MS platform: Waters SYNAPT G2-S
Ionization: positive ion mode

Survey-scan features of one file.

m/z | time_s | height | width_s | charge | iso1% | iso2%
348.069 | 87 | 1.7e3 | 15 | - | - | -
182.068 | 90 | 1.2e4 | 12 | - | - | -
166.085 | 90 | 1.0e4 | 28 | - | - | -
144.066 | 90 | 8.3e3 | 16 | 1 | 3 | -
181.050 | 90 | 5.8e3 | 20 | - | - | -
168.064 | 90 | 4.9e3 | 12 | - | - | -
166.051 | 90 | 2.7e3 | 16 | - | - | -
149.024 | 90 | 2.3e3 | 20 | - | - | -
195.913 | 90 | 1.9e3 | 41 | - | - | -
343.064 | 94 | 1.2e4 | 15 | - | - | -
276.145 | 94 | 1.2e4 | 15 | - | - | -
257.114 | 94 | 4.7e3 | 15 | - | - | -
232.065 | 94 | 4.5e3 | 15 | - | - | -
167.033 | 94 | 1.8e3 | 28 | - | - | -
121.065 | 94 | 1.6e3 | 15 | - | - | -
260.150 | 98 | 2.4e4 | 16 | - | - | -
203.082 | 98 | 1.0e4 | 16 | - | - | -
407.116 | 98 | 1.0e4 | 20 | 1 | 15 | -
139.051 | 98 | 7.7e3 | 16 | - | - | -
221.092 | 98 | 6.7e3 | 16 | - | - | -
175.087 | 98 | 5.8e3 | 16 | - | - | -
251.137 | 98 | 4.0e3 | 28 | - | - | -
158.061 | 98 | 2.5e3 | 16 | - | - | -
157.077 | 98 | 2.5e3 | 20 | - | - | -
122.025 | 98 | 2.4e3 | 12 | - | - | -
145.050 | 98 | 2.0e3 | 16 | - | - | -
183.052 | 102 | 5.8e4 | 13 | - | - | -
180.088 | 102 | 3.3e4 | 16 | - | - | -
154.050 | 102 | 1.2e4 | 25 | - | - | -
125.024 | 102 | 4.9e3 | 21 | - | - | -
334.112 | 102 | 4.3e3 | 21 | - | - | -
150.092 | 102 | 2.5e3 | 16 | - | - | -
227.126 | 102 | 1.9e3 | 42 | - | - | -
167.057 | 107 | 3.8e5 | 12 | - | - | -
290.160 | 107 | 5.2e4 | 20 | - | - | -
346.223 | 107 | 2.4e4 | 17 | - | - | -
239.100 | 107 | 2.2e4 | 25 | - | - | -
305.086 | 107 | 1.4e4 | 25 | - | - | -
262.165 | 107 | 8.8e3 | 20 | - | - | -
227.103 | 107 | 8.6e3 | 13 | - | - | -
181.050 | 107 | 4.4e3 | 17 | - | - | -
223.107 | 107 | 4.4e3 | 28 | - | - | -
116.071 | 107 | 3.7e3 | 49 | - | - | -
334.186 | 107 | 3.6e3 | 17 | - | - | -
152.032 | 107 | 3.3e3 | 12 | - | - | -
210.076 | 107 | 2.3e3 | 25 | - | - | -
169.061 | 107 | 2.1e3 | 28 | - | - | -
112.076 | 107 | 1.9e3 | 40 | - | - | -
180.102 | 107 | 1.8e3 | 42 | - | - | -
217.105 | 110 | 4.3e4 | 17 | - | - | -
120.082 | 110 | 3.9e4 | 17 | 1 | 9 | -
118.087 | 110 | 8.4e3 | 17 | - | - | -
256.118 | 110 | 7.5e3 | 25 | - | - | -
353.085 | 110 | 7.4e3 | 32 | - | - | -
169.098 | 110 | 5.8e3 | 20 | - | - | -
253.117 | 110 | 4.0e3 | 29 | - | - | -
204.087 | 110 | 3.5e3 | 37 | - | - | -
201.074 | 110 | 3.4e3 | 20 | - | - | -
137.045 | 110 | 3.3e3 | 20 | - | - | -
163.062 | 110 | 2.9e3 | 12 | - | - | -
230.080 | 110 | 2.9e3 | 20 | - | - | -
269.112 | 110 | 2.6e3 | 25 | - | - | -
138.092 | 110 | 2.5e3 | 34 | - | - | -
192.066 | 110 | 2.5e3 | 41 | - | - | -
212.091 | 110 | 2.0e3 | 20 | - | - | -
178.123 | 110 | 1.8e3 | 20 | - | - | -
303.072 | 110 | 1.7e3 | 17 | - | - | -
137.072 | 110 | 1.7e3 | 13 | - | - | -
231.084 | 115 | 4.4e5 | 12 | - | - | -
197.067 | 115 | 1.6e5 | 15 | - | - | -
302.160 | 115 | 7.4e4 | 12 | - | - | -
148.113 | 115 | 2.7e4 | 15 | - | - | -
417.100 | 115 | 2.4e4 | 15 | - | - | -
303.096 | 115 | 1.3e4 | 20 | - | - | -
129.055 | 115 | 1.2e4 | 12 | - | - | -
171.064 | 115 | 1.0e4 | 20 | - | - | -
184.098 | 115 | 7.1e3 | 12 | - | - | -
192.102 | 115 | 5.9e3 | 15 | - | - | -
170.081 | 115 | 5.6e3 | 12 | - | - | -
237.124 | 115 | 5.4e3 | 12 | - | - | -
381.079 | 115 | 4.5e3 | 41 | - | - | -
255.134 | 115 | 4.3e3 | 17 | - | - | -
255.084 | 115 | 3.9e3 | 42 | - | - | -
107.050 | 115 | 3.4e3 | 15 | - | - | -
213.075 | 115 | 2.9e3 | 20 | - | - | -
241.069 | 115 | 2.6e3 | 15 | - | - | -
194.118 | 115 | 2.4e3 | 24 | - | - | -
240.123 | 115 | 2.1e3 | 15 | - | - | -
164.107 | 115 | 1.9e3 | 15 | - | - | -
222.075 | 115 | 1.8e3 | 25 | - | - | -
224.092 | 115 | 1.7e3 | 25 | - | - | -
254.102 | 115 | 1.7e3 | 37 | - | - | -
234.077 | 115 | 1.7e3 | 42 | - | - | -
275.111 | 118 | 1.6e6 | 20 | - | - | -
181.073 | 118 | 5.1e5 | 17 | - | - | -
121.029 | 118 | 1.5e5 | 20 | - | - | -
132.045 | 118 | 3.3e4 | 17 | - | - | -
218.043 | 118 | 3.2e4 | 12 | - | - | -
126.092 | 118 | 9.1e3 | 12 | - | - | -
263.138 | 118 | 8.6e3 | 24 | - | - | -
195.113 | 118 | 8.5e3 | 20 | - | - | -
130.051 | 118 | 7.8e3 | 25 | - | - | -
283.128 | 118 | 5.4e3 | 16 | - | - | -
150.055 | 118 | 3.5e3 | 25 | - | - | -
369.080 | 118 | 2.9e3 | 24 | - | - | -
238.107 | 118 | 2.7e3 | 17 | - | - | -
229.118 | 118 | 2.5e3 | 20 | - | - | -
174.092 | 118 | 1.9e3 | 15 | - | - | -
220.097 | 118 | 1.7e3 | 15 | - | - | -
188.071 | 122 | 3.7e5 | 16 | - | - | -
146.061 | 122 | 1.7e5 | 16 | 1 | 9 | -
151.039 | 122 | 9.9e4 | 16 | - | - | -
385.147 | 122 | 5.2e4 | 25 | 1 | 17 | -
118.066 | 122 | 4.9e4 | 16 | - | - | -
399.126 | 122 | 3.9e4 | 16 | 1 | 18 | -
205.098 | 122 | 3.4e4 | 20 | - | - | -
302.196 | 122 | 2.2e4 | 16 | - | - | -
291.092 | 122 | 1.5e4 | 32 | - | - | -
134.061 | 122 | 1.5e4 | 16 | - | - | -
245.099 | 122 | 1.0e4 | 12 | - | - | -
123.045 | 122 | 1.0e4 | 16 | - | - | -
139.039 | 122 | 7.6e3 | 16 | - | - | -
111.045 | 122 | 5.3e3 | 20 | - | - | -
223.095 | 122 | 5.2e3 | 20 | - | - | -
344.207 | 122 | 5.2e3 | 16 | - | - | -
153.055 | 122 | 5.1e3 | 20 | - | - | -
197.092 | 122 | 4.7e3 | 16 | - | - | -
167.070 | 122 | 4.7e3 | 32 | - | - | -
286.140 | 122 | 4.5e3 | 16 | - | - | -
213.124 | 122 | 4.3e3 | 24 | - | - | -
163.040 | 122 | 3.8e3 | 29 | - | - | -
211.108 | 122 | 3.8e3 | 24 | - | - | -
160.076 | 122 | 3.8e3 | 32 | - | - | -
125.060 | 122 | 3.1e3 | 25 | - | - | -
269.150 | 122 | 2.8e3 | 37 | - | - | -
190.087 | 122 | 2.3e3 | 17 | - | - | -
145.065 | 122 | 1.7e3 | 20 | - | - | -
257.101 | 122 | 1.6e3 | 29 | - | - | -
333.117 | 127 | 2.9e6 | 25 | - | - | -
319.137 | 127 | 9.1e5 | 13 | - | - | -
395.095 | 127 | 2.9e4 | 25 | - | - | -
147.045 | 127 | 1.8e4 | 17 | - | - | -
199.022 | 127 | 1.3e4 | 17 | - | - | -
297.154 | 127 | 1.2e4 | 20 | - | - | -
165.055 | 127 | 1.2e4 | 17 | - | - | -
162.056 | 127 | 1.0e4 | 17 | - | - | -
137.060 | 127 | 8.5e3 | 29 | - | - | -
235.108 | 127 | 8.0e3 | 16 | - | - | -
127.039 | 127 | 7.7e3 | 37 | - | - | -
317.119 | 127 | 7.7e3 | 17 | - | - | -
387.161 | 127 | 4.0e3 | 29 | - | - | -
194.081 | 127 | 3.4e3 | 25 | - | - | -
403.159 | 127 | 3.1e3 | 37 | - | - | -
193.050 | 127 | 2.6e3 | 20 | - | - | -
208.097 | 127 | 2.5e3 | 25 | - | - | -
371.095 | 127 | 2.4e3 | 20 | - | - | -
289.126 | 127 | 2.2e3 | 29 | - | - | -
339.093 | 127 | 2.2e3 | 29 | - | - | -
363.163 | 131 | 3.1e6 | 20 | - | - | -
341.181 | 131 | 1.6e5 | 17 | - | - | -
103.040 | 131 | 2.8e4 | 25 | - | - | -
183.078 | 131 | 1.7e4 | 24 | - | - | -
161.065 | 131 | 8.3e3 | 12 | - | - | -
207.123 | 131 | 7.4e3 | 25 | - | - | -
131.071 | 131 | 4.8e3 | 22 | - | - | -
175.097 | 131 | 4.5e3 | 12 | - | - | -
163.097 | 131 | 3.2e3 | 25 | - | - | -
179.071 | 131 | 3.0e3 | 36 | - | - | -
425.142 | 131 | 2.9e3 | 33 | - | - | -
133.087 | 135 | 1.0e5 | 12 | 1 | 6 | -
177.113 | 135 | 7.8e4 | 17 | 1 | 8 | -
221.139 | 135 | 2.1e4 | 17 | 1 | 9 | -
283.175 | 135 | 2.0e4 | 12 | - | - | -
265.165 | 135 | 1.2e4 | 13 | - | - | -
381.116 | 135 | 9.3e3 | 17 | - | - | -
439.158 | 135 | 6.9e3 | 25 | - | - | -
393.079 | 135 | 6.2e3 | 29 | - | - | -
309.190 | 135 | 4.4e3 | 42 | - | - | -
152.071 | 135 | 4.1e3 | 24 | - | - | -
351.068 | 135 | 2.9e3 | 22 | - | - | -
409.111 | 135 | 2.5e3 | 20 | - | - | -
225.124 | 135 | 2.2e3 | 41 | - | - | -
379.099 | 135 | 2.1e3 | 20 | - | - | -
163.076 | 135 | 1.8e3 | 44 | - | - | -
325.126 | 135 | 1.6e3 | 37 | - | - | -
181.086 | 135 | 1.6e3 | 49 | - | - | -
407.189 | 139 | 1.2e6 | 17 | - | - | -
385.207 | 139 | 8.4e4 | 17 | - | - | -
243.134 | 139 | 5.1e4 | 25 | - | - | -
235.118 | 139 | 1.8e4 | 33 | - | - | -
134.061 | 139 | 1.8e4 | 17 | - | - | -
191.092 | 139 | 1.5e4 | 34 | - | - | -
263.103 | 139 | 1.1e4 | 20 | - | - | -
279.144 | 139 | 1.1e4 | 29 | - | - | -
226.108 | 139 | 9.6e3 | 34 | - | - | -
383.131 | 139 | 9.2e3 | 37 | 1 | 26 | -
401.142 | 139 | 6.7e3 | 25 | - | - | -
443.150 | 139 | 5.1e3 | 20 | - | - | -
207.065 | 139 | 4.3e3 | 37 | - | - | -
453.101 | 139 | 2.5e3 | 34 | - | - | -
359.131 | 139 | 2.0e3 | 41 | - | - | -
174.056 | 139 | 1.9e3 | 29 | - | - | -
287.100 | 144 | 5.9e5 | 20 | - | - | -
118.066 | 144 | 3.7e5 | 16 | 1 | 8 | -
467.188 | 144 | 1.3e5 | 24 | - | - | -
130.051 | 144 | 5.6e4 | 16 | - | - | -
177.055 | 144 | 4.1e4 | 16 | - | - | -
123.045 | 144 | 2.3e4 | 16 | - | - | -
145.029 | 144 | 2.2e4 | 12 | - | - | -
340.176 | 144 | 1.8e4 | 16 | - | - | -
270.074 | 144 | 1.5e4 | 12 | - | - | -
344.206 | 144 | 1.1e4 | 25 | - | - | -
180.066 | 144 | 1.0e4 | 17 | - | - | -
136.076 | 144 | 9.5e3 | 20 | - | - | -
129.067 | 144 | 8.5e3 | 16 | - | - | -
147.078 | 144 | 5.3e3 | 16 | - | - | -
149.060 | 144 | 4.5e3 | 20 | - | - | -
164.071 | 144 | 2.6e3 | 49 | - | - | -
220.097 | 144 | 2.1e3 | 12 | - | - | -
311.148 | 144 | 1.7e3 | 34 | - | - | -
353.158 | 144 | 1.7e3 | 24 | - | - | -
265.117 | 147 | 6.0e4 | 16 | - | - | -
397.110 | 147 | 1.1e4 | 17 | 1 | 23 | -
221.079 | 147 | 6.5e3 | 20 | - | - | -
429.171 | 147 | 3.5e3 | 17 | - | - | -
350.087 | 147 | 3.4e3 | 29 | - | - | -
105.071 | 147 | 2.9e3 | 41 | - | - | -
237.074 | 147 | 2.7e3 | 41 | - | - | -
459.280 | 151 | 2.6e5 | 20 | - | - | -
337.053 | 151 | 1.8e4 | 17 | - | - | -
425.177 | 151 | 7.6e3 | 24 | 1 | 27 | -
427.193 | 151 | 4.4e3 | 16 | - | - | -
139.076 | 151 | 3.9e3 | 12 | - | - | -
326.196 | 151 | 3.7e3 | 32 | - | - | -
191.143 | 151 | 2.0e3 | 34 | - | - | -
249.147 | 151 | 1.7e3 | 41 | - | - | -
495.241 | 156 | 2.4e5 | 25 | - | - | -
302.196 | 156 | 3.3e4 | 20 | 1 | 15 | -
343.136 | 156 | 7.8e3 | 20 | - | - | -
367.137 | 156 | 6.4e3 | 17 | - | - | -
239.089 | 156 | 5.9e3 | 17 | - | - | -
345.152 | 156 | 5.7e3 | 25 | - | - | -
167.107 | 156 | 2.8e3 | 29 | - | - | -
191.106 | 156 | 2.1e3 | 29 | - | - | -
172.977 | 156 | 1.7e3 | 20 | - | - | -
269.136 | 156 | 1.7e3 | 20 | - | - | -
225.110 | 159 | 7.0e4 | 17 | - | - | -
411.162 | 159 | 7.5e3 | 22 | - | - | -
149.097 | 159 | 6.3e3 | 17 | - | - | -
195.065 | 159 | 3.4e3 | 53 | - | - | -
249.112 | 159 | 2.5e3 | 45 | - | - | -
205.086 | 159 | 2.5e3 | 37 | - | - | -
235.132 | 159 | 2.0e3 | 22 | - | - | -
131.086 | 159 | 1.9e3 | 25 | - | - | -
121.102 | 159 | 1.8e3 | 58 | - | - | -
374.085 | 164 | 4.5e4 | 17 | - | - | -
130.066 | 164 | 1.6e4 | 25 | - | - | -
369.152 | 164 | 6.7e3 | 20 | - | - | -
328.212 | 164 | 5.0e3 | 45 | - | - | -
266.102 | 164 | 3.8e3 | 24 | - | - | -
289.088 | 164 | 3.7e3 | 33 | - | - | -
119.086 | 164 | 2.3e3 | 54 | - | - | -
137.097 | 164 | 1.7e3 | 49 | - | - | -
235.170 | 168 | 2.1e4 | 12 | 1 | 16 | -
451.194 | 168 | 1.1e4 | 12 | 1 | 26 | -
330.228 | 168 | 1.1e4 | 25 | - | - | -
177.128 | 168 | 7.3e3 | 25 | - | - | -
429.212 | 168 | 5.2e3 | 24 | - | - | -
253.180 | 168 | 2.4e3 | 15 | - | - | -
365.121 | 168 | 2.1e3 | 37 | - | - | -
479.118 | 168 | 1.8e3 | 29 | - | - | -
199.022 | 173 | 1.9e4 | 15 | - | - | -
109.066 | 173 | 5.6e3 | 29 | - | - | -
317.120 | 173 | 3.2e3 | 29 | - | - | -
193.087 | 173 | 2.6e3 | 20 | - | - | -
151.076 | 173 | 2.5e3 | 20 | - | - | -
197.081 | 173 | 1.7e3 | 32 | - | - | -
121.029 | 176 | 1.2e6 | 17 | - | - | -
153.055 | 176 | 1.6e4 | 17 | - | - | -
265.105 | 176 | 9.5e3 | 17 | - | - | -
267.121 | 176 | 8.5e3 | 20 | - | - | -
653.335 | 176 | 7.1e3 | 29 | - | - | -
307.116 | 176 | 5.8e3 | 20 | - | - | -
309.131 | 176 | 5.1e3 | 17 | - | - | -
421.146 | 176 | 3.0e3 | 20 | - | - | -
373.147 | 176 | 2.5e3 | 20 | - | - | -
295.151 | 176 | 2.4e3 | 29 | - | - | -
344.207 | 180 | 5.0e4 | 15 | - | - | -
221.079 | 180 | 1.1e4 | 20 | - | - | -
183.100 | 180 | 4.2e3 | 15 | - | - | -
207.100 | 180 | 3.1e3 | 37 | - | - | -
163.076 | 180 | 2.8e3 | 15 | - | - | -
501.100 | 180 | 2.5e3 | 12 | - | - | -
135.081 | 180 | 1.9e3 | 29 | - | - | -
251.126 | 180 | 1.7e3 | 15 | - | - | -
399.126 | 184 | 1.3e4 | 17 | - | - | -
345.152 | 184 | 9.6e3 | 25 | - | - | -
321.150 | 184 | 9.2e3 | 17 | - | - | -
223.094 | 184 | 6.4e3 | 20 | - | - | -
279.131 | 184 | 5.5e3 | 20 | - | - | -
481.261 | 184 | 4.4e3 | 17 | - | - | -
239.089 | 184 | 4.1e3 | 25 | - | - | -
437.236 | 184 | 3.5e3 | 17 | - | - | -
217.159 | 184 | 3.2e3 | 37 | - | - | -
471.220 | 184 | 2.8e3 | 49 | - | - | -
316.213 | 188 | 5.1e3 | 21 | - | - | -
209.079 | 188 | 5.0e3 | 20 | - | - | -
123.081 | 188 | 4.6e3 | 28 | - | - | -
151.076 | 188 | 2.8e3 | 21 | - | - | -
140.069 | 188 | 1.9e3 | 141 | - | - | -
381.115 | 193 | 3.8e3 | 25 | - | - | -
291.132 | 193 | 3.4e3 | 17 | - | - | -
361.145 | 193 | 1.7e3 | 28 | - | - | -
161.060 | 193 | 1.7e3 | 23 | - | - | -
191.071 | 196 | 1.9e4 | 20 | - | - | -
365.121 | 196 | 3.0e3 | 23 | - | - | -
209.116 | 196 | 2.5e3 | 20 | - | - | -
453.209 | 196 | 2.4e3 | 52 | 1 | 26 | -
449.179 | 196 | 1.9e3 | 20 | - | - | -
265.144 | 196 | 1.6e3 | 12 | - | - | -
387.163 | 201 | 4.9e4 | 28 | - | - | -
393.079 | 201 | 1.3e4 | 12 | - | - | -
463.157 | 201 | 1.0e4 | 15 | - | - | -
311.148 | 201 | 9.4e3 | 15 | - | - | -
525.288 | 201 | 4.8e3 | 15 | - | - | -
247.133 | 201 | 4.4e3 | 28 | - | - | -
481.262 | 201 | 4.2e3 | 15 | - | - | -
409.145 | 201 | 3.9e3 | 15 | - | - | -
229.122 | 201 | 3.8e3 | 15 | - | - | -
120.081 | 201 | 3.4e3 | 28 | - | - | -
275.128 | 201 | 3.0e3 | 23 | - | - | -
202.067 | 201 | 2.9e3 | 20 | - | - | -
201.128 | 201 | 2.4e3 | 15 | - | - | -
188.071 | 201 | 2.1e3 | 12 | - | - | -
187.112 | 201 | 2.0e3 | 20 | - | - | -
219.138 | 201 | 1.8e3 | 15 | - | - | -
159.118 | 201 | 1.6e3 | 73 | - | - | -
345.152 | 205 | 3.5e4 | 16 | - | - | -
272.186 | 205 | 1.9e4 | 16 | - | - | -
330.228 | 205 | 7.2e3 | 16 | - | - | -
483.148 | 205 | 3.1e3 | 25 | - | - | -
273.168 | 205 | 2.0e3 | 15 | - | - | -
284.186 | 208 | 1.5e4 | 15 | - | - | -
385.146 | 208 | 4.5e3 | 63 | 1 | 18 | -
221.079 | 213 | 2.2e4 | 13 | - | - | -
181.087 | 213 | 1.7e4 | 21 | - | - | -
135.081 | 213 | 1.0e4 | 13 | - | - | -
237.044 | 213 | 6.5e3 | 20 | - | - | -
163.076 | 213 | 4.1e3 | 16 | - | - | -
135.045 | 213 | 3.2e3 | 28 | - | - | -
117.071 | 213 | 1.7e3 | 20 | - | - | -
411.198 | 216 | 5.2e3 | 16 | - | - | -
479.246 | 216 | 1.7e3 | 21 | - | - | -
163.040 | 216 | 1.7e3 | 20 | - | - | -
332.244 | 221 | 5.9e3 | 16 | - | - | -
129.067 | 221 | 1.7e3 | 36 | - | - | -
367.136 | 224 | 3.0e3 | 28 | - | - | -
115.055 | 224 | 2.3e3 | 13 | - | - | -
369.152 | 229 | 5.5e4 | 20 | 1 | 17 | -
483.146 | 229 | 1.1e4 | 25 | - | - | -
302.196 | 229 | 6.7e3 | 12 | - | - | -
193.062 | 229 | 5.4e3 | 28 | - | - | -
130.066 | 229 | 4.6e3 | 28 | - | - | -
311.149 | 229 | 4.1e3 | 20 | - | - | -
391.134 | 229 | 4.1e3 | 28 | - | - | -
330.228 | 229 | 3.4e3 | 15 | - | - | -
359.131 | 229 | 3.1e3 | 12 | - | - | -
385.120 | 229 | 2.5e3 | 32 | - | - | -
328.212 | 229 | 2.4e3 | 15 | - | - | -
135.118 | 229 | 1.7e3 | 15 | - | - | -
249.112 | 229 | 1.6e3 | 36 | - | - | -
358.221 | 233 | 3.0e3 | 25 | - | - | -
471.219 | 233 | 2.1e3 | 32 | - | - | -
207.101 | 233 | 2.1e3 | 23 | - | - | -
421.146 | 233 | 1.7e3 | 40 | - | - | -
131.050 | 236 | 4.4e4 | 12 | - | - | -
383.131 | 236 | 2.2e4 | 15 | 1 | 19 | -
273.076 | 236 | 1.8e4 | 28 | - | - | -
118.066 | 236 | 3.5e3 | 15 | - | - | -
326.196 | 236 | 3.1e3 | 23 | - | - | -
269.136 | 236 | 2.4e3 | 36 | - | - | -
501.258 | 236 | 2.3e3 | 23 | 2 | 53 | -
185.115 | 241 | 1.1e4 | 16 | - | - | -
233.118 | 241 | 3.8e3 | 20 | - | - | -
481.131 | 241 | 3.6e3 | 16 | - | - | -
251.127 | 241 | 1.8e3 | 16 | - | - | -
425.143 | 244 | 4.4e3 | 23 | - | - | -
425.178 | 244 | 3.5e3 | 16 | - | - | -
407.132 | 244 | 1.9e3 | 20 | - | - | -
391.133 | 249 | 4.0e3 | 20 | - | - | -
265.105 | 252 | 4.0e3 | 28 | 1 | 16 | -
227.059 | 257 | 4.1e3 | 23 | - | - | -
281.099 | 257 | 2.7e3 | 25 | - | - | -
451.194 | 261 | 1.7e3 | 20 | - | - | -
523.272 | 264 | 3.8e3 | 25 | 2 | 46 | -
130.066 | 269 | 2.7e4 | 20 | - | - | -
315.129 | 269 | 1.1e4 | 16 | - | - | -
328.212 | 269 | 6.8e3 | 13 | - | - | -
285.186 | 269 | 4.2e3 | 16 | - | - | -
369.152 | 272 | 1.4e6 | 16 | 1 | 15 | 2
